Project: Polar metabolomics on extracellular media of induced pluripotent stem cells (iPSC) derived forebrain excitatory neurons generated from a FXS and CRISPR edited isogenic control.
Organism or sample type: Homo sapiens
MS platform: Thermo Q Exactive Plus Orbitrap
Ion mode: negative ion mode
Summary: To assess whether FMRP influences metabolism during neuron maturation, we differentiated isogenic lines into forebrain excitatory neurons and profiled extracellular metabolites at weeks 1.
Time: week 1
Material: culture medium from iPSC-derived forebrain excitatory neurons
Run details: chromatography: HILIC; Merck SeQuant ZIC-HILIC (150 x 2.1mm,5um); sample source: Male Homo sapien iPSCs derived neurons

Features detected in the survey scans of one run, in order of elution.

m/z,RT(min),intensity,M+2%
158.060,6.98,3.9e4,-
233.104,6.98,3.3e4,-
272.116,6.98,3.0e4,-
558.216,6.99,7.2e4,-
158.046,7.01,2.5e5,-
117.019,7.01,2.4e5,-
135.055,7.01,2.3e5,-
225.089,7.01,2.3e5,-
119.060,7.01,2.2e5,-
89.013,7.01,2.2e5,-
156.056,7.01,2.1e5,-
212.094,7.01,2.1e5,-
196.062,7.01,2.1e5,-
162.078,7.01,1.9e5,-
174.066,7.01,1.9e5,-
152.046,7.01,1.9e5,-
147.030,7.01,1.9e5,-
228.089,7.01,1.9e5,-
166.061,7.01,1.8e5,-
155.035,7.01,1.8e5,-
114.019,7.01,1.7e5,-
191.057,7.01,1.6e5,-
159.030,7.01,1.6e5,-
158.071,7.01,1.6e5,-
203.093,7.01,1.6e5,-
191.093,7.01,1.6e5,-
94.029,7.01,1.5e5,-
211.073,7.01,1.5e5,-
193.072,7.01,1.5e5,-
178.061,7.01,1.4e5,-
241.084,7.01,1.4e5,-
164.082,7.01,1.4e5,-
94.003,7.01,1.4e5,-
169.051,7.01,1.4e5,-
223.073,7.01,1.4e5,-
135.067,7.01,1.4e5,-
142.040,7.01,1.4e5,-
185.046,7.01,1.4e5,-
200.057,7.01,1.4e5,-
239.105,7.01,1.3e5,-
143.035,7.01,1.3e5,-
170.046,7.01,1.3e5,-
240.089,7.01,1.3e5,-
243.100,7.01,1.3e5,-
182.046,7.01,1.3e5,-
151.061,7.01,1.3e5,-
176.046,7.01,1.2e5,-
255.100,7.01,1.2e5,-
135.019,7.01,1.2e5,-
158.035,7.01,1.2e5,-
177.041,7.01,1.2e5,-
213.078,7.01,1.1e5,-
176.057,7.01,1.1e5,-
226.073,7.01,1.1e5,-
197.083,7.01,1.1e5,-
127.050,7.01,1.1e5,-
137.046,7.01,1.1e5,-
104.024,7.01,1.1e5,-
229.084,7.01,1.1e5,-
242.104,7.01,1.1e5,-
232.084,7.01,1.0e5,-
217.072,7.01,9.9e4,-
180.077,7.01,9.9e4,-
162.030,7.01,9.7e4,-
251.105,7.01,9.6e4,-
149.035,7.01,9.5e4,-
227.105,7.01,9.0e4,-
160.070,7.01,9.0e4,-
140.046,7.01,8.8e4,-
219.088,7.01,8.8e4,-
244.084,7.01,8.7e4,-
252.100,7.01,8.7e4,-
187.073,7.01,8.6e4,-
146.046,7.01,8.5e4,-
147.055,7.01,8.3e4,-
144.019,7.01,8.3e4,-
79.029,7.01,8.0e4,-
267.100,7.01,8.0e4,-
257.116,7.01,7.8e4,-
266.116,7.01,7.8e4,-
117.045,7.01,7.7e4,-
269.116,7.01,7.6e4,-
282.111,7.01,7.4e4,-
97.003,7.01,7.3e4,-
174.041,7.01,7.2e4,-
98.035,7.01,7.0e4,-
94.040,7.01,7.0e4,-
108.044,7.01,6.6e4,-
230.068,7.01,6.4e4,-
96.044,7.01,6.4e4,-
181.051,7.01,6.3e4,-
189.041,7.01,6.2e4,-
197.057,7.01,6.1e4,-
141.066,7.01,5.9e4,-
246.100,7.01,5.9e4,-
123.066,7.01,5.8e4,-
278.116,7.01,5.8e4,-
217.084,7.01,5.5e4,-
227.068,7.01,5.4e4,-
126.018,7.01,5.3e4,-
